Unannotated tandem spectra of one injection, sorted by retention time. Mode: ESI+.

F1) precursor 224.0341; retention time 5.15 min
205.0484 = 999, 147.0728 = 240, 179.0736 = 202, 177.0296 = 160, 191.0740 = 127, 192.0284 = 93, 181.0165 = 83, 206.1489 = 80, 153.0963 = 62, 179.9473 = 56, 172.9894 = 54, 145.0829 = 42, 132.0530 = 38, 147.9840 = 36, 151.0439 = 33, 119.1439 = 28, 137.0389 = 25, 148.9904 = 22, 152.1734 = 22, 207.1735 = 20, 175.0555 = 17, 111.1469 = 15

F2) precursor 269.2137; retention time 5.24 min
251.1029 = 999, 209.0837 = 689, 207.1217 = 557, 225.0842 = 472, 141.0951 = 462, 233.0775 = 412, 219.0758 = 251, 249.0943 = 186, 139.0539 = 178, 165.1431 = 158, 205.0799 = 104, 179.0667 = 102, 175.1041 = 98, 181.1375 = 80, 195.0865 = 74, 111.1228 = 74, 177.0989 = 64, 252.1347 = 58, 173.1439 = 58, 237.0761 = 56, 174.1051 = 56, 147.1201 = 50

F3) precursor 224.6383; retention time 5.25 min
165.0654 = 999, 179.0635 = 642, 205.0509 = 621, 207.0111 = 609, 113.1120 = 361, 137.0869 = 231, 147.0583 = 150, 139.0669 = 135, 167.0214 = 135, 109.0919 = 125, 177.0414 = 113, 152.0302 = 92, 192.0467 = 91, 206.0744 = 89, 191.0602 = 88, 151.1364 = 85, 148.0530 = 75, 145.1032 = 74, 173.0412 = 71, 168.1468 = 59, 163.0850 = 57, 174.9915 = 56

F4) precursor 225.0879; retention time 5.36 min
205.0251 = 999, 207.0829 = 690, 179.0739 = 679, 165.1173 = 442, 113.1133 = 253, 181.0452 = 200, 147.0513 = 199, 137.0983 = 196, 190.9990 = 170, 109.0909 = 156, 151.0664 = 129, 139.0517 = 118, 167.0269 = 112, 193.0625 = 106, 206.0494 = 100, 173.1015 = 97, 175.0985 = 93, 177.0404 = 84, 105.0997 = 82, 119.1605 = 66, 180.1233 = 66, 183.0697 = 58

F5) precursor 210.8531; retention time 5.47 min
191.0921 = 999, 193.1122 = 539, 167.0334 = 366, 165.1117 = 231, 162.9798 = 217, 151.1424 = 217, 122.9979 = 177, 135.0350 = 149, 105.0437 = 138, 162.0989 = 136, 150.0756 = 121, 167.9903 = 110, 133.0778 = 93, 179.1781 = 92, 166.8217 = 68, 103.0523 = 66, 164.1475 = 61, 169.1762 = 56, 111.1459 = 50, 147.0222 = 49, 173.0811 = 47, 166.1470 = 45

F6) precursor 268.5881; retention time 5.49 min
225.0758 = 999, 251.1017 = 995, 207.1104 = 782, 209.0602 = 511, 141.0623 = 379, 233.1021 = 316, 139.0874 = 291, 249.0410 = 275, 167.0639 = 227, 195.0451 = 220, 165.1154 = 211, 219.0835 = 175, 205.0639 = 153, 185.0902 = 143, 237.1278 = 121, 181.0394 = 104, 111.1174 = 99, 224.1203 = 90, 177.1077 = 82, 191.1065 = 78, 226.0880 = 71, 208.0318 = 64

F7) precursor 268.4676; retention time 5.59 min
207.0593 = 999, 251.0768 = 741, 183.0393 = 721, 225.0555 = 543, 209.0738 = 471, 219.1012 = 433, 141.0125 = 400, 249.0757 = 370, 233.0877 = 299, 139.1197 = 297, 173.1026 = 288, 193.1220 = 278, 149.1098 = 238, 145.0923 = 233, 191.0532 = 222, 165.1292 = 220, 237.0853 = 220, 177.0938 = 212, 205.0795 = 191, 204.0836 = 188, 163.0954 = 179, 195.0965 = 178

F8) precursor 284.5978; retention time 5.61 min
265.0992 = 999, 221.0873 = 984, 223.0776 = 425, 179.0771 = 382, 266.0748 = 210, 207.0749 = 205, 235.1360 = 194, 225.1403 = 165, 222.0418 = 115, 209.0843 = 104, 249.9968 = 92, 139.0513 = 92, 247.0717 = 88, 224.0181 = 81, 137.0322 = 71, 133.9504 = 70, 180.1061 = 68, 195.0344 = 66, 267.2210 = 65, 251.0569 = 60, 203.1259 = 59, 213.0667 = 55

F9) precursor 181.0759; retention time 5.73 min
107.0431 = 999, 161.0218 = 537, 135.1323 = 412, 122.1148 = 405, 151.0533 = 330, 149.1455 = 189

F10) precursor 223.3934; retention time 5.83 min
181.0672 = 999, 205.0515 = 274, 191.0553 = 108, 179.0659 = 61, 145.0480 = 59, 203.1801 = 49, 111.0567 = 30, 182.1011 = 28, 193.1051 = 25, 174.9725 = 24, 188.9670 = 24, 147.0149 = 22, 172.8563 = 20, 206.0783 = 19, 135.0588 = 17, 161.1312 = 16, 153.0379 = 15, 192.0529 = 14, 173.0468 = 13, 177.0079 = 13, 151.1431 = 11, 119.0773 = 11

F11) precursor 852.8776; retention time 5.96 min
706.4492 = 999, 707.3947 = 383, 398.3102 = 200, 708.3923 = 76, 399.3420 = 35, 380.2881 = 30, 560.3015 = 27, 833.2013 = 25, 735.2902 = 25, 400.3582 = 14, 585.1138 = 14, 667.2639 = 14, 603.0298 = 14, 581.9696 = 13, 832.2530 = 13, 788.0416 = 13, 761.9421 = 13, 797.7094 = 12, 561.3678 = 11, 525.2969 = 11, 605.0090 = 11

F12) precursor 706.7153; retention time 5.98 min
560.3407 = 999, 398.3447 = 387, 561.3117 = 337, 399.3271 = 123, 562.3293 = 68, 380.2773 = 46, 561.4607 = 41, 687.9338 = 35, 400.3695 = 35, 630.9093 = 24, 366.2771 = 24, 380.4286 = 23, 661.0634 = 23, 381.2649 = 22, 468.9637 = 21, 686.8238 = 21, 690.3768 = 21, 682.7096 = 20, 528.3259 = 20, 498.0051 = 20, 671.1570 = 19, 687.2044 = 17

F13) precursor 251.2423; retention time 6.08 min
233.0766 = 999, 139.0602 = 739, 205.0816 = 296, 221.1021 = 144, 173.1152 = 111, 145.1500 = 69, 189.1287 = 62, 191.1168 = 60, 174.1446 = 39, 181.1208 = 29, 177.1112 = 27, 220.0891 = 23, 163.1308 = 21, 159.0931 = 20, 219.0493 = 20, 201.0717 = 19, 147.1395 = 18, 234.1594 = 17, 175.0770 = 17, 149.0872 = 15, 183.0947 = 14, 140.1692 = 13

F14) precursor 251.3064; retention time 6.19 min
167.0342 = 999, 139.0667 = 686, 209.0700 = 638, 233.0990 = 545, 168.0475 = 534, 193.0147 = 222, 205.0486 = 150, 173.0986 = 149, 169.0594 = 142, 175.0780 = 125, 191.1330 = 124, 208.1176 = 121, 163.1284 = 118, 207.0278 = 114, 177.0490 = 112, 111.1444 = 111, 180.9640 = 101, 131.0947 = 101, 219.0804 = 93, 161.0375 = 92, 190.1732 = 75, 134.9672 = 74

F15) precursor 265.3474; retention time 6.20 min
203.0994 = 999, 247.0473 = 798, 204.0976 = 106, 139.0765 = 86, 248.0352 = 58, 177.0646 = 49, 191.0733 = 41, 218.9938 = 38, 175.1516 = 32, 215.0871 = 21, 134.9865 = 15, 159.0894 = 13

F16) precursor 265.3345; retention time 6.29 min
203.0696 = 999, 247.0361 = 975, 139.0474 = 122, 204.1452 = 67, 248.0698 = 65, 219.0665 = 50, 177.0543 = 48, 191.0959 = 42, 175.1285 = 38, 215.1249 = 21, 135.0568 = 18, 163.1458 = 17, 186.9952 = 11, 219.9920 = 11, 245.2416 = 11, 131.1085 = 11, 205.0464 = 11

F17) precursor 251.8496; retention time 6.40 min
209.1062 = 999, 233.0958 = 759, 139.0595 = 256, 205.1268 = 242, 210.1098 = 141, 234.0947 = 73, 167.0921 = 56, 173.1277 = 38, 177.0987 = 36, 223.1296 = 32, 206.1168 = 26, 183.0645 = 25, 191.0840 = 25, 111.1237 = 23, 201.0652 = 22, 149.0722 = 21, 163.0831 = 21, 145.0922 = 21, 208.1324 = 20, 155.0864 = 20, 168.0174 = 18, 217.9396 = 16

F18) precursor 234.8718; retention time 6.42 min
193.0407 = 999, 139.0238 = 507, 205.0790 = 394, 173.1273 = 70, 175.1575 = 63, 217.0255 = 56, 206.0744 = 53, 189.0692 = 51, 200.9833 = 42, 207.1074 = 42, 174.1243 = 35, 176.1129 = 31, 182.9254 = 29, 145.0597 = 25, 188.1577 = 24, 140.0574 = 23, 190.0629 = 22, 159.0600 = 20, 174.8740 = 20, 191.0215 = 18, 129.0217 = 17, 111.0660 = 16

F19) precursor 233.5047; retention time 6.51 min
205.1030 = 999, 173.0695 = 899, 191.0685 = 619, 201.0695 = 556, 145.1354 = 360, 189.1068 = 144, 174.1221 = 141, 147.0593 = 113, 163.1004 = 97, 215.0749 = 83, 131.1523 = 76, 139.0734 = 76, 187.0829 = 73, 123.0214 = 71, 177.0946 = 65, 159.1321 = 49, 219.0941 = 47, 133.1449 = 45, 203.0932 = 36, 179.1390 = 31, 157.0572 = 29, 152.9960 = 27

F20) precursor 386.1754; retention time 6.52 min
204.0732 = 999, 368.0724 = 472, 326.0790 = 140, 205.0643 = 106, 369.0984 = 88, 160.0243 = 87, 246.0684 = 68, 209.0437 = 63, 178.0561 = 55, 132.1026 = 37, 158.1039 = 36, 327.0891 = 33, 186.1073 = 33, 367.1486 = 30, 144.0962 = 26, 247.0861 = 19, 344.1369 = 18, 160.9918 = 17, 176.1164 = 16, 117.1323 = 11, 324.1132 = 11, 147.9592 = 11

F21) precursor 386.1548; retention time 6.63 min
204.0461 = 999, 367.1672 = 487, 368.0740 = 207, 186.0826 = 153, 366.1711 = 122, 209.0097 = 94, 326.1053 = 94, 369.1755 = 76, 205.0396 = 68, 132.0887 = 58, 246.0304 = 56, 176.0374 = 54, 341.0825 = 52, 160.1022 = 50, 340.1923 = 44, 325.1017 = 42, 370.9369 = 42, 144.0860 = 40, 349.2588 = 39, 209.9438 = 38, 185.1123 = 35, 353.1138 = 34

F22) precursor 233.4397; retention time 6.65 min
205.0784 = 999, 139.0043 = 593, 173.0996 = 589, 200.9985 = 556, 145.0943 = 359, 191.0580 = 270, 163.0814 = 180, 213.2192 = 139, 215.0585 = 119, 187.0179 = 108, 177.1105 = 91, 217.9676 = 85, 161.1740 = 82, 174.9589 = 81, 171.1354 = 72, 189.0757 = 64, 173.9952 = 60, 159.2012 = 55, 149.1277 = 53, 160.0915 = 53, 133.1764 = 52, 174.1980 = 48

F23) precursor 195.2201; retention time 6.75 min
117.0488 = 999

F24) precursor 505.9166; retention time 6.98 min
312.0014 = 999, 460.0318 = 971, 478.0476 = 814, 360.0896 = 222, 461.1021 = 200, 313.0022 = 187, 268.0166 = 185, 479.0905 = 181, 331.8374 = 175, 330.7037 = 169, 359.3978 = 166, 332.9944 = 140, 333.3333 = 132, 408.1750 = 126, 401.0701 = 124, 250.0502 = 119, 408.6601 = 110, 487.1483 = 106, 250.9850 = 88, 330.9728 = 81, 476.1771 = 79, 332.1628 = 77

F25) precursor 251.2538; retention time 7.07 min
141.0297 = 999, 177.1104 = 456, 175.1308 = 255, 147.1266 = 169, 189.1317 = 135, 219.0821 = 117, 157.0858 = 98, 111.1409 = 95, 191.0685 = 63, 207.1102 = 58, 142.0202 = 47, 174.0959 = 32, 165.1239 = 24, 133.1296 = 23, 119.1202 = 21, 236.0170 = 20, 209.0626 = 19, 139.1549 = 17, 163.0774 = 17, 109.0495 = 17, 176.0598 = 16, 160.2081 = 16

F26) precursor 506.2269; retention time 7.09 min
460.0790 = 999, 478.0558 = 931, 311.9663 = 718, 461.1122 = 237, 313.0600 = 191, 360.0482 = 172, 479.0072 = 169, 487.2083 = 153, 401.0757 = 133, 459.1127 = 114, 329.9392 = 101, 332.8167 = 98, 333.2091 = 95, 268.0027 = 78, 330.9973 = 77, 333.7340 = 72, 469.1413 = 72, 371.0872 = 69, 486.2904 = 69, 489.2605 = 68, 408.1028 = 65, 332.0809 = 62

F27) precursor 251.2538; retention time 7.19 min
141.0532 = 999, 177.0856 = 319, 175.1053 = 244, 233.0893 = 189, 189.1077 = 172, 147.1069 = 170, 209.1435 = 149, 219.0409 = 145, 157.1422 = 131, 207.0526 = 107, 139.1422 = 88, 232.0760 = 81, 133.0916 = 78, 191.1324 = 73, 111.0790 = 59, 168.0405 = 49, 205.0835 = 47, 109.0487 = 37, 248.2721 = 35, 135.1328 = 34, 167.0177 = 32, 159.0742 = 32

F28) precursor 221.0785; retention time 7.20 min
165.0747 = 999, 183.0497 = 695, 147.1183 = 591, 175.1047 = 464, 137.0915 = 301, 123.1194 = 252, 203.0429 = 195, 157.0551 = 48, 185.1346 = 42, 119.0345 = 41, 193.1708 = 33, 183.8646 = 32, 159.0279 = 30, 161.1622 = 29, 188.0283 = 24, 113.1467 = 21, 142.9666 = 20, 177.1266 = 20, 165.8965 = 19, 133.1065 = 18, 107.1343 = 17, 105.0109 = 17

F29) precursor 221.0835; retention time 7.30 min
173.1015 = 999, 125.0540 = 992, 201.0748 = 919, 165.0730 = 629, 147.0847 = 491, 175.1097 = 442, 135.0960 = 434, 145.0934 = 407, 183.0722 = 383, 163.0553 = 376, 191.1010 = 239, 137.0620 = 229, 123.0980 = 210, 121.0496 = 189, 203.0511 = 179, 174.0868 = 160, 159.1251 = 155, 119.0607 = 139, 133.0984 = 116, 204.1006 = 73, 141.0671 = 67, 180.9976 = 61

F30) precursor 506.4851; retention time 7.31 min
478.0580 = 999, 460.0587 = 939, 312.0156 = 500, 487.1660 = 392, 469.1753 = 306, 479.0059 = 260, 451.1799 = 248, 461.0509 = 208, 332.0477 = 195, 489.1339 = 171, 359.8651 = 163, 443.0651 = 120, 488.2855 = 116, 433.1792 = 115, 333.2878 = 112, 470.0800 = 108, 471.2242 = 107, 311.1761 = 104, 384.1180 = 99, 401.0583 = 98, 408.1932 = 97, 416.1293 = 95

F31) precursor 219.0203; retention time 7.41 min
175.0594 = 999, 201.0886 = 288, 160.0431 = 284, 173.0785 = 124, 133.0501 = 112, 124.9465 = 93, 177.8923 = 91, 217.1472 = 85, 163.0911 = 69, 145.0199 = 67, 141.9594 = 66, 190.9765 = 64, 135.0710 = 60, 180.9625 = 59, 177.0936 = 51, 159.1107 = 49, 105.0661 = 45, 199.1398 = 37, 121.0654 = 37, 182.9594 = 36, 142.9586 = 28, 128.0652 = 23

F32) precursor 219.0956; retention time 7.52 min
175.1393 = 999, 217.0298 = 753, 173.0562 = 242, 201.0735 = 210, 160.0283 = 203, 111.1379 = 186, 105.0758 = 159, 135.0848 = 150, 155.1157 = 125, 117.1069 = 114, 125.0199 = 111, 144.9599 = 105, 161.1575 = 82, 171.0250 = 82, 191.0455 = 77, 159.0850 = 59, 119.0525 = 56

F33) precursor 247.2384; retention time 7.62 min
187.0494 = 999, 159.1488 = 811, 191.1379 = 736, 200.9290 = 602, 215.0251 = 580, 172.9912 = 565, 135.1440 = 533, 219.1250 = 526, 227.1501 = 429, 234.0217 = 405, 188.0743 = 401, 120.0623 = 393, 199.0508 = 337, 203.0858 = 332, 216.9873 = 328, 229.8997 = 309, 177.0531 = 285, 170.0551 = 281, 227.9831 = 280, 208.8030 = 243, 205.0804 = 226, 147.0889 = 220

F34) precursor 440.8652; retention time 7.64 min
421.2207 = 999, 423.1946 = 824, 422.2425 = 280, 405.2332 = 223, 403.2340 = 190, 393.2357 = 185, 409.2465 = 181, 233.0714 = 179, 283.1384 = 154, 281.1645 = 148, 424.2458 = 142, 411.2370 = 131, 395.1880 = 116, 311.1028 = 115, 335.1779 = 113, 309.1736 = 113, 299.1032 = 111, 325.1829 = 106, 245.0472 = 85, 323.1257 = 85, 387.1628 = 85, 351.1257 = 82

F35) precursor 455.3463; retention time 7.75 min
437.2127 = 999, 419.2088 = 263, 438.1912 = 232, 436.2395 = 183, 435.2130 = 147, 279.1265 = 119, 420.1824 = 89, 407.1439 = 78, 425.2296 = 72, 297.1627 = 71, 418.2377 = 69, 315.1191 = 69, 295.0760 = 66, 391.2046 = 65, 261.0246 = 52, 408.2224 = 52, 439.2151 = 50, 401.2324 = 49, 187.0812 = 48, 339.1534 = 48, 341.1683 = 46, 321.1721 = 45

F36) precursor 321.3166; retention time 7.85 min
289.1031 = 999, 301.1692 = 559, 302.1153 = 359, 263.0655 = 302, 303.0695 = 168, 283.1086 = 155, 221.0389 = 147, 303.3226 = 135, 213.1553 = 133, 186.1786 = 129, 257.1399 = 128, 230.9283 = 118, 192.9595 = 106, 185.0845 = 105, 198.1782 = 99, 261.0841 = 98, 300.2385 = 97, 237.2078 = 91, 267.1157 = 82, 149.0532 = 81, 241.2404 = 81, 239.0533 = 71

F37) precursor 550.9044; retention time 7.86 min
223.0745 = 999, 267.1091 = 448, 356.9591 = 402, 285.0801 = 361, 224.1054 = 320, 181.0452 = 308, 207.1225 = 147, 250.0410 = 140, 355.0720 = 137, 251.1321 = 119, 531.1642 = 113, 465.2600 = 108, 225.0781 = 96, 514.3047 = 88, 234.1298 = 82, 177.0882 = 82, 268.1304 = 79, 197.1047 = 77, 533.1219 = 75, 422.0419 = 71, 221.0687 = 62, 194.0215 = 61

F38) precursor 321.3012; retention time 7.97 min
301.1581 = 999, 284.0757 = 502, 250.0387 = 500, 303.0480 = 492, 177.1685 = 474, 285.2007 = 469, 283.0842 = 427, 302.0508 = 379, 263.1078 = 296, 207.2234 = 276, 265.1380 = 272, 273.1409 = 246, 268.0666 = 234, 157.0865 = 195, 304.3072 = 192, 275.1168 = 188, 179.2111 = 186, 149.0275 = 167, 106.0736 = 164, 231.0138 = 160, 293.1133 = 153, 242.0218 = 151

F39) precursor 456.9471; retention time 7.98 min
439.2231 = 999, 437.2289 = 762, 421.2216 = 611, 235.1105 = 348, 438.2286 = 299, 440.2121 = 282, 393.2488 = 282, 279.1232 = 250, 419.2424 = 238, 403.2363 = 236, 297.1407 = 179, 375.2097 = 157, 373.9816 = 150, 411.1927 = 132, 299.1390 = 131, 397.1779 = 115, 283.2378 = 109, 422.1901 = 104, 317.1177 = 104, 259.0980 = 103, 311.1097 = 101, 337.2190 = 100

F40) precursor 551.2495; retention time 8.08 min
356.9542 = 999, 223.0919 = 816, 533.2091 = 472, 224.0732 = 439, 267.0773 = 390, 251.0953 = 390, 181.0751 = 262, 517.0941 = 215, 285.0785 = 212, 532.2139 = 211, 283.0963 = 194, 233.1612 = 145, 515.1912 = 143, 249.0854 = 140, 503.9701 = 127, 301.1377 = 115, 207.0523 = 103, 516.2805 = 93, 358.0747 = 88, 176.9948 = 87, 225.0511 = 87, 534.1530 = 86

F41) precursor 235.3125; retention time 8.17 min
191.1205 = 999, 159.1227 = 781, 189.1405 = 645, 203.0750 = 631, 175.1207 = 355, 176.1195 = 307, 217.1127 = 227, 147.1235 = 215, 207.1328 = 213, 157.1408 = 208, 185.0556 = 195, 131.1222 = 128, 161.1168 = 84, 135.0971 = 73, 179.1577 = 70, 133.1188 = 67, 193.1356 = 65, 144.1276 = 52, 117.1112 = 45, 165.1035 = 40, 141.0240 = 40, 149.1345 = 39

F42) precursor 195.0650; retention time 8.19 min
161.1246 = 999, 143.0219 = 439, 165.0274 = 381, 137.0511 = 376, 175.1462 = 324, 165.9276 = 308, 163.2051 = 114, 151.0804 = 58

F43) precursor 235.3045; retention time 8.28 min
191.1309 = 999, 159.1097 = 859, 189.0860 = 510, 203.0705 = 496, 175.1306 = 381, 176.1078 = 278, 207.1512 = 205, 147.1364 = 182, 185.0879 = 181, 217.0747 = 177, 157.1113 = 140, 161.1084 = 84, 133.0640 = 74, 131.0880 = 72, 135.0814 = 64, 179.1041 = 57, 144.1017 = 54, 151.1043 = 48, 119.1181 = 44, 193.0336 = 43, 174.0914 = 30, 149.1169 = 26

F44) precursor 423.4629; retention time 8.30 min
405.2403 = 999, 404.1438 = 303, 387.3012 = 295, 325.2670 = 271, 406.2195 = 191, 207.1298 = 185, 393.2078 = 165, 283.1108 = 161, 395.2794 = 159, 335.1430 = 150, 347.1820 = 144, 206.0158 = 132, 281.1049 = 129, 243.1160 = 115, 279.1893 = 111, 351.1043 = 103, 265.1255 = 90, 375.2258 = 90, 317.0819 = 87, 348.1319 = 85, 331.1743 = 85, 359.2437 = 85

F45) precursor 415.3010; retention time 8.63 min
119.1157 = 999, 295.0802 = 230, 397.1341 = 148, 133.0774 = 120, 120.0907 = 96, 277.0777 = 74, 259.1282 = 59, 127.0551 = 37, 248.0483 = 33, 279.1000 = 33, 229.1877 = 29, 151.1089 = 20, 144.9990 = 19, 134.0696 = 17, 398.1421 = 13, 295.9490 = 13, 395.7719 = 13, 251.0846 = 12, 395.1210 = 12, 277.9937 = 12, 247.0774 = 12, 115.0632 = 11

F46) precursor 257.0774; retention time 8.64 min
257.0780 = 999, 237.1210 = 312, 240.0686 = 144, 195.0480 = 124, 239.1361 = 90, 100.0445 = 88, 210.2095 = 78, 185.0843 = 71, 107.1155 = 70, 159.1780 = 67, 200.0613 = 62, 251.2722 = 58, 229.2718 = 54, 157.0844 = 48, 196.0219 = 47

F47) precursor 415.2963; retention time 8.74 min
119.1030 = 999, 294.9807 = 260, 395.2245 = 157, 247.0315 = 142, 397.2034 = 139, 133.1045 = 134, 277.0328 = 116, 259.0534 = 109, 127.0322 = 68, 279.0970 = 68, 396.2887 = 66, 336.4031 = 63, 368.1265 = 62, 251.0693 = 61, 199.0550 = 49, 370.0925 = 45, 369.1468 = 43, 243.1665 = 41, 396.8259 = 35, 213.2425 = 35, 330.1524 = 32, 339.2728 = 31

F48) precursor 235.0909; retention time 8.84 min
159.0905 = 999, 189.1295 = 811, 203.1098 = 776, 191.1131 = 748, 185.0926 = 701, 175.0939 = 657, 147.0831 = 410, 157.1103 = 392, 176.0997 = 378, 207.1060 = 278, 131.1102 = 256, 217.0891 = 229, 151.0746 = 200, 144.1006 = 190, 193.1444 = 174, 161.0834 = 159, 179.0660 = 158, 133.0573 = 157, 119.1218 = 151, 105.1139 = 135, 165.0760 = 108, 139.0809 = 105

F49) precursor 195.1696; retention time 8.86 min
151.1598 = 999, 166.1053 = 449, 165.0631 = 399, 119.0836 = 359, 178.9594 = 325, 175.1158 = 136, 137.1426 = 92

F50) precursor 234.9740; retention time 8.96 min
159.1122 = 999, 191.1494 = 877, 189.0753 = 594, 175.1594 = 513, 203.0827 = 448, 157.1040 = 375, 176.1233 = 309, 147.1231 = 306, 185.0535 = 305, 207.1367 = 273, 193.0864 = 238, 217.1518 = 216, 131.0936 = 208, 161.1169 = 154, 119.1262 = 142, 133.1616 = 119, 139.0381 = 115, 179.1790 = 107, 165.0711 = 106, 144.0799 = 95, 162.0969 = 87, 151.0619 = 82

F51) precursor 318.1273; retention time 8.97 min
300.2778 = 999, 282.2707 = 664, 301.2657 = 158, 283.2427 = 140, 270.2754 = 91, 265.1601 = 44, 252.2468 = 37, 120.1059 = 28, 272.2425 = 26, 264.2115 = 25, 297.9913 = 24, 181.2011 = 24, 271.2925 = 20, 266.2360 = 17, 253.1309 = 17, 299.1906 = 15, 217.0381 = 15, 298.9547 = 14, 123.1606 = 14, 203.0684 = 13, 271.1201 = 12, 240.1171 = 11

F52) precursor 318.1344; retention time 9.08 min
300.2661 = 999, 282.2557 = 938, 301.2235 = 267, 299.1749 = 137, 151.1214 = 135, 270.1777 = 93, 283.2648 = 87, 217.0773 = 84, 264.2487 = 80, 165.1751 = 79, 269.9973 = 79, 213.1362 = 78, 123.1379 = 67, 147.1413 = 65, 239.0354 = 52, 223.1509 = 50, 106.1469 = 48, 203.0334 = 46, 263.1194 = 46, 233.0028 = 42, 244.2103 = 42, 237.9648 = 39

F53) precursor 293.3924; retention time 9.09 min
275.1742 = 999, 137.0709 = 860, 165.1207 = 468, 109.0709 = 258, 257.1717 = 153, 179.1342 = 125, 239.1300 = 109, 173.0938 = 105, 191.1188 = 104, 276.2184 = 79, 215.1602 = 70, 229.1771 = 69, 147.0840 = 67, 163.1120 = 66, 183.0585 = 65, 107.1465 = 63, 177.1958 = 59, 201.0960 = 54, 187.0714 = 52, 145.1208 = 49, 135.1014 = 45, 131.1283 = 44

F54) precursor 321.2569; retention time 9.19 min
179.1313 = 999, 303.2155 = 717, 265.1615 = 502, 261.2186 = 147, 301.1940 = 119, 145.0930 = 88, 235.0979 = 86, 253.1291 = 84, 205.1269 = 83, 187.0639 = 83, 167.1574 = 77, 266.1793 = 77, 304.1975 = 76, 123.0685 = 76, 177.1282 = 73, 285.1501 = 69, 119.1029 = 68, 137.0963 = 66, 161.1481 = 66, 191.1378 = 65, 173.1675 = 64, 203.1029 = 63

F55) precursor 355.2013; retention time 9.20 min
321.2362 = 999, 261.1976 = 218, 335.2332 = 160, 322.2290 = 143, 243.1823 = 83, 337.1785 = 68, 319.2096 = 64, 263.2817 = 31, 336.2248 = 30, 262.1776 = 23, 137.0528 = 22, 163.1216 = 21, 291.2478 = 19, 317.3340 = 18, 320.2356 = 18, 267.1096 = 18, 187.0776 = 17, 244.2237 = 16, 179.1613 = 15, 250.2979 = 14, 223.2251 = 14, 332.9684 = 14

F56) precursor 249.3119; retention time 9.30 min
189.1203 = 999, 173.1035 = 865, 171.1438 = 794, 203.0866 = 699, 217.0861 = 695, 161.1237 = 478, 175.0760 = 308, 205.1681 = 289, 199.1177 = 287, 190.1244 = 280, 147.1025 = 279, 133.1357 = 237, 141.0076 = 234, 131.1062 = 228, 207.1147 = 180, 221.1055 = 178, 145.0680 = 133, 119.1023 = 120, 231.1548 = 107, 165.1535 = 106, 193.0355 = 104, 158.1381 = 100

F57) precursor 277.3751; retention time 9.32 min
241.1972 = 999, 259.2039 = 817, 149.1150 = 782, 121.1229 = 672, 135.0920 = 536, 207.1355 = 535, 217.1648 = 471, 189.0860 = 422, 185.1230 = 333, 175.1016 = 309, 147.1035 = 293, 257.1702 = 287, 171.0814 = 269, 231.2241 = 266, 133.1017 = 262, 161.1896 = 237, 220.0753 = 223, 203.1432 = 218, 252.7568 = 209, 145.0944 = 205, 199.0889 = 200, 221.2151 = 191

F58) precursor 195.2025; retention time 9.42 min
133.0785 = 999, 165.1334 = 539, 175.2131 = 481, 178.9015 = 303, 174.9906 = 278, 129.0527 = 226, 140.0215 = 153, 179.0925 = 127, 115.0829 = 108, 164.8919 = 70

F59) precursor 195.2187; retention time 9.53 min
153.0837 = 999, 175.0531 = 908, 175.9592 = 766, 165.1894 = 718, 151.0533 = 694, 178.9592 = 630, 149.0219 = 462, 133.0845 = 328, 115.0514 = 125, 113.9542 = 56

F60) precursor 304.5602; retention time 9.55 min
212.2232 = 999, 285.1782 = 161, 213.2051 = 113, 257.0491 = 54, 289.1184 = 52, 246.9920 = 45, 245.2657 = 39, 267.2612 = 29, 153.0842 = 26, 137.0005 = 26, 165.0665 = 23, 287.2514 = 22, 191.2095 = 22, 262.0235 = 22, 241.1935 = 20, 287.0048 = 19, 202.1156 = 19, 276.2096 = 19, 217.0157 = 18, 282.0690 = 17, 261.0559 = 17, 109.1467 = 16

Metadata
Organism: Fungi
MS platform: amaZon X
Preparation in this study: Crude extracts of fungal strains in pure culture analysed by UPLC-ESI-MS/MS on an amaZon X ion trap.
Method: UPLC-ESI-MS/MS, amaZon X
Setting: root endosphere isolate
Material: crude extract of pure fungal culture
Project: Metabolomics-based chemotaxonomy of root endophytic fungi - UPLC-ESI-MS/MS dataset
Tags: Endophytes, Fungi
MassIVE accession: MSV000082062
